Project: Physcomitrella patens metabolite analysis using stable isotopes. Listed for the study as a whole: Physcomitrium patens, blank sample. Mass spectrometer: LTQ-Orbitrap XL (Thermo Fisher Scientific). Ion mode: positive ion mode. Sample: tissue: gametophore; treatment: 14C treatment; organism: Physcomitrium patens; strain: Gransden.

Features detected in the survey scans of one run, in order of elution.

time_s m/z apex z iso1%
1401 1118.877 1.1e6 - -
1403 1119.680 1.6e6 1 87
1403 1119.278 1.6e6 1 88
1408 318.139 1.8e6 2 63
1409 635.271 5.0e7 1 59
1409 638.281 1.3e7 - -
1409 639.284 9.8e6 1 65
1412 182.190 5.1e7 1 13
1414 651.266 1.2e7 1 51
1414 399.350 1.5e6 1 25
1416 182.193 1.3e6 1 16
1420 172.133 1.6e6 - -
1422 208.141 1.4e6 - -
1424 207.138 3.6e6 - -
1424 473.202 2.8e6 - -
1424 474.205 2.8e6 - -
1424 475.209 2.2e6 - -
1424 490.229 2.1e6 - -
1424 491.232 1.9e6 - -
1424 492.235 1.5e6 - -
1424 225.149 1.5e6 - -
1424 476.212 1.5e6 - -
1427 172.133 2.5e6 - -
1428 635.271 2.7e7 1 62
1428 391.196 1.1e6 - -
1433 638.281 9.8e6 - -
1434 639.284 7.3e6 - -
1434 640.288 5.3e6 1 62
1434 172.133 2.8e6 1 10
1448 389.163 1.1e6 - -
1451 651.266 1.5e6 1 57
1464 452.194 6.7e6 - -
1464 450.187 5.6e6 - -
1464 454.201 2.7e6 1 44
1466 451.191 7.3e6 - -
1466 453.197 4.6e6 - -
1477 318.139 1.1e6 2 66
1496 635.271 2.8e7 - -
1496 636.274 2.0e7 - -
1496 637.277 1.6e7 - -
1496 638.281 1.4e7 - -
1496 639.284 1.1e7 - -
1496 640.288 7.5e6 1 60
1525 458.210 3.2e6 - -
1525 459.214 2.7e6 - -
1525 460.217 1.8e6 - -
1525 461.220 1.1e6 - -
1527 457.207 2.6e6 - -
1529 191.143 1.7e6 - -
1529 192.146 1.1e6 - -
1544 651.266 2.3e6 1 51
1584 163.133 1.2e6 1 8
1590 651.266 1.5e6 1 56
1603 623.271 3.6e6 1 54
1615 635.271 2.6e6 1 57
1629 207.159 2.4e6 1 11
1629 252.217 1.8e6 1 12
1629 224.186 1.3e6 1 12
1681 274.165 1.5e6 - -
1712 442.228 1.2e7 - -
1712 443.232 1.1e7 - -
1712 444.235 6.5e6 1 44
1712 851.403 1.9e6 1 73
1712 850.400 1.7e6 - -
1712 868.430 1.6e6 1 77
1712 867.426 1.5e6 - -
1712 351.129 1.4e6 - -
1712 352.132 1.3e6 - -
1712 369.139 1.2e6 - -
1712 249.060 1.1e6 - -
1712 370.143 1.1e6 - -
1741 541.255 2.3e6 - -
1741 542.259 2.1e6 - -
1741 540.252 1.9e6 - -
1741 543.262 1.6e6 - -
1741 539.249 1.1e6 - -
1741 544.265 1.1e6 - -
1768 171.149 4.6e6 1 10
1781 541.256 1.2e6 - -
1781 264.232 1.1e6 1 17
1781 540.252 1.1e6 - -
1802 272.245 1.3e6 - -
1802 273.249 1.1e6 - -
1806 571.087 2.6e6 1 42
1815 334.186 2.8e6 - -
1815 335.189 1.6e6 1 35
1815 619.276 1.4e6 1 63
1835 571.087 1.9e6 1 43
1896 244.190 1.5e6 1 14
2071 228.268 2.4e6 1 16
2088 187.126 2.8e6 1 10
2099 319.304 1.0e6 - -
2137 199.180 4.4e6 1 25
2137 228.196 3.3e6 1 13
2141 199.180 9.3e6 1 12
2222 387.180 1.2e7 1 23
2222 404.207 5.1e6 1 24
2222 790.380 4.0e6 1 49
2222 432.238 2.4e6 1 26
2222 489.227 1.6e6 1 31
